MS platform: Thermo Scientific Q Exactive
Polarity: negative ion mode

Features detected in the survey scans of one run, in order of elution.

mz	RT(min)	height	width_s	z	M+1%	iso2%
237.952	15.33	1.2e5	6	-	-	-
83.025	15.35	6.3e5	6	-	-	-
105.038	15.35	6.2e5	13	-	-	-
116.972	15.35	4.8e5	3	-	-	-
106.041	15.35	1.8e5	5	-	-	-
236.952	15.35	6.7e5	7	-	-	-
172.957	15.36	6.5e5	16	-	-	-
76.970	15.36	2.9e5	2	-	-	-
114.934	15.36	1.8e5	10	-	-	-
200.023	15.36	1.4e5	8	-	-	-
154.947	15.37	3.3e5	17	-	-	-
98.974	15.37	2.3e5	3	-	-	-
176.983	15.38	5.5e5	39	-	-	-
117.928	15.38	3.7e5	7	-	-	-
101.024	15.38	2.5e5	19	-	-	-
99.926	15.38	1.9e5	11	-	-	-
156.997	15.38	1.7e5	9	-	-	-
270.003	15.38	1.7e5	69	-	-	-
232.979	15.38	1.4e5	14	-	-	-
135.971	15.38	1.3e5	8	-	-	-
194.905	15.38	6.7e5	15	-	-	-
85.999	15.38	5.4e5	12	-	-	-
235.953	15.38	1.9e5	8	-	-	-
89.024	15.39	3.7e5	18	-	-	-
87.045	15.39	1.8e5	78	-	-	-
135.045	15.39	1.7e5	14	-	-	-
195.905	15.39	1.2e5	14	-	-	-
158.939	15.40	5.2e5	14	-	-	-
116.972	15.41	3.9e5	8	-	-	-
115.076	15.41	2.7e5	88	-	-	-
76.970	15.41	2.4e5	5	-	-	-
222.912	15.41	1.6e5	8	-	-	-
89.024	15.42	3.6e5	4	-	-	-
129.055	15.43	1.9e5	53	-	-	-
78.937	15.44	1.4e5	6	-	-	-
199.170	15.44	1.5e5	168	-	-	-
143.107	15.45	3.2e5	120	-	-	-
96.939	15.45	3.8e5	1	-	-	-
78.936	15.45	1.4e5	3	-	-	-
85.999	15.46	5.2e5	3	-	-	-
101.024	15.46	2.7e5	4	-	-	-
98.024	15.47	2.6e5	12	-	-	-
115.003	15.48	1.8e5	7	-	-	-
97.000	15.49	3.9e5	3	-	-	-
96.938	15.49	2.1e5	3	-	-	-
78.981	15.49	1.4e5	3	-	-	-
255.233	15.49	3.4e5	168	-	-	-
117.019	15.50	1.4e5	154	-	-	-
155.065	15.51	1.2e5	16	-	-	-
97.001	15.52	2.9e5	2	-	-	-
96.939	15.53	4.0e5	5	-	-	-
186.103	15.53	1.5e5	46	-	-	-
78.936	15.53	1.4e5	5	-	-	-
116.071	15.53	6.5e5	1	-	-	-
105.038	15.54	5.8e5	10	-	-	-
73.029	15.54	4.9e5	5	1	8	-
98.024	15.54	2.8e5	18	-	-	-
101.024	15.54	2.3e5	6	-	-	-
96.999	15.54	3.6e5	2	-	-	-
96.938	15.54	3.1e5	2	-	-	-
116.972	15.54	2.8e5	9	-	-	-
76.970	15.55	2.3e5	16	-	-	-
78.981	15.55	1.4e5	9	-	-	-
96.939	15.56	4.0e5	3	-	-	-
101.061	15.56	2.7e5	14	-	-	-
127.001	15.56	4.7e5	16	-	-	-
122.033	15.59	1.4e5	37	-	-	-
282.111	15.61	1.6e5	14	-	-	-
141.067	15.61	1.2e5	3	-	-	-
251.097	15.62	1.3e5	17	-	-	-
78.937	15.62	1.4e5	5	-	-	-
73.029	15.64	5.3e5	141	-	-	-
233.086	15.64	1.3e5	13	-	-	-
283.264	15.66	1.5e5	52	-	-	-
156.997	15.66	1.6e5	6	-	-	-
105.038	15.67	5.3e5	36	-	-	-
116.972	15.69	2.1e5	8	-	-	-
135.045	15.69	1.5e5	143	-	-	-
264.100	15.69	1.7e5	15	-	-	-
96.939	15.70	3.9e5	8	-	-	-
294.179	15.70	1.3e5	153	-	-	-
356.103	15.71	1.7e5	43	-	-	-
78.936	15.72	1.4e5	5	-	-	-
305.068	15.73	3.3e5	61	-	-	-
85.999	15.74	4.1e5	3	-	-	-
97.000	15.74	4.1e5	3	-	-	-
78.981	15.74	1.4e5	7	-	-	-
97.000	15.78	3.9e5	4	-	-	-
115.040	15.79	4.1e5	23	-	-	-
156.997	15.79	1.4e5	4	-	-	-
96.938	15.79	4.0e5	6	-	-	-
85.999	15.79	4.0e5	3	-	-	-
141.072	15.79	2.7e5	2	-	-	-
78.936	15.79	1.4e5	5	-	-	-
115.003	15.82	2.9e5	22	-	-	-
85.999	15.83	3.8e5	5	-	-	-
78.982	15.85	1.3e5	3	-	-	-
96.939	15.85	4.0e5	2	-	-	-
101.061	15.85	2.3e5	12	-	-	-
96.938	15.86	3.7e5	1	-	-	-
96.999	15.86	3.2e5	2	-	-	-
134.895	15.87	2.6e5	25	-	-	-
78.981	15.87	1.4e5	2	-	-	-
132.867	15.87	1.6e5	27	-	-	-
116.071	15.88	6.8e5	58	-	-	-
293.176	15.89	6.2e5	172	-	-	-
224.803	15.90	1.4e5	27	-	-	-
96.999	15.91	4.1e5	5	-	-	-
85.999	15.91	3.7e5	2	-	-	-
123.902	15.92	3.1e5	58	-	-	-
320.047	15.92	1.6e5	17	-	-	-
278.000	15.93	2.5e5	20	-	-	-
141.071	15.94	6.7e5	2	-	-	-
98.024	15.96	3.1e5	14	-	-	-
97.000	15.99	3.9e5	6	-	-	-
306.076	16.00	3.7e5	165	-	-	-
134.017	16.00	2.7e5	33	-	-	-
111.008	16.02	2.7e5	9	-	-	-
78.936	16.02	1.4e5	6	-	-	-
146.046	16.03	1.4e5	159	-	-	-
111.008	16.05	3.1e5	2	-	-	-
98.024	16.05	3.1e5	2	-	-	-
611.144	16.07	4.8e5	66	1	30	-
426.022	16.07	3.9e5	82	1	14	-
129.055	16.08	1.8e5	5	-	-	-
134.017	16.09	2.7e5	5	-	-	-
141.069	16.09	6.2e5	3	-	-	-
96.999	16.09	3.6e5	3	-	-	-
78.981	16.09	1.3e5	3	-	-	-
98.024	16.10	3.1e5	6	-	-	-
96.939	16.11	4.2e5	8	-	-	-
78.936	16.11	1.5e5	4	-	-	-
125.900	16.13	1.1e5	3	-	-	-
141.071	16.14	6.1e5	4	1	5	-
140.962	16.15	6.0e5	2	-	-	-
134.017	16.15	3.6e5	10	-	-	-
235.953	16.15	1.6e5	13	-	-	-
114.936	16.15	4.3e5	100	-	-	-
96.938	16.15	4.3e5	2	-	-	-
425.080	16.16	1.5e5	55	1	19	-
115.003	16.16	4.0e5	48	-	-	-
98.024	16.17	3.0e5	3	-	-	-
116.934	16.18	2.1e5	94	-	-	-
92.975	16.18	2.3e5	59	-	-	-
141.069	16.19	5.4e5	5	-	-	-
482.960	16.19	1.5e5	29	-	-	-
96.939	16.19	5.4e5	6	-	-	-
87.009	16.21	2.7e5	7	-	-	-
78.936	16.21	1.5e5	5	-	-	-
98.024	16.22	2.8e5	3	1	7	-
96.999	16.24	5.4e5	6	-	-	-
141.070	16.25	5.3e5	5	1	4	-
96.939	16.25	4.3e5	2	-	-	-
217.003	16.25	2.9e5	133	-	-	-
129.055	16.25	2.0e5	12	-	-	-
166.014	16.25	1.8e5	85	-	-	-
442.016	16.25	1.5e5	48	-	-	-
87.009	16.26	3.1e5	3	-	-	-
96.999	16.27	4.6e5	2	-	-	-
92.975	16.27	2.2e5	2	-	-	-
203.023	16.28	1.6e5	132	-	-	-
96.939	16.28	6.1e5	4	-	-	-
336.887	16.28	2.9e5	63	-	-	-
191.106	16.28	2.3e5	5	-	-	-
202.025	16.28	1.2e5	126	1	20	-
140.964	16.29	5.1e5	3	-	-	-
198.917	16.29	3.4e5	43	-	-	-
129.019	16.29	2.2e5	10	-	-	-
78.936	16.29	2.1e5	4	-	-	-
89.024	16.29	4.4e5	146	-	-	-
112.012	16.29	1.7e5	12	-	-	-
456.846	16.30	1.4e5	47	-	-	-
101.060	16.30	1.9e5	28	-	-	-
147.030	16.31	2.0e5	10	-	-	-
72.993	16.31	1.3e5	51	-	-	-
105.038	16.32	3.9e5	10	-	-	-
85.029	16.32	2.2e5	13	-	-	-
156.997	16.32	1.5e5	44	-	-	-
96.999	16.32	5.9e5	2	-	-	-
96.938	16.32	5.1e5	2	-	-	-
190.933	16.32	3.5e5	12	-	-	-
191.102	16.32	3.4e5	7	-	-	-
521.982	16.33	2.4e5	35	-	-	-
190.938	16.33	1.7e5	4	-	-	-
98.024	16.34	3.3e5	2	-	-	-
129.019	16.34	2.7e5	3	-	-	-
190.936	16.34	4.2e5	18	1	7	-
98.974	16.35	3.5e5	84	-	-	-
87.009	16.36	3.4e5	6	-	-	-
196.894	16.36	2.6e5	48	-	-	-
92.975	16.37	2.2e5	11	-	-	-
158.925	16.37	1.5e5	35	-	-	-
78.981	16.38	2.0e5	13	-	-	-
141.070	16.39	4.0e5	11	-	-	-
96.999	16.39	5.1e5	4	-	-	-
85.029	16.39	2.2e5	6	-	-	-
147.030	16.40	2.3e5	13	-	-	-
96.939	16.40	6.2e5	4	-	-	-
78.937	16.40	2.1e5	3	-	-	-
98.024	16.41	3.5e5	17	-	-	-
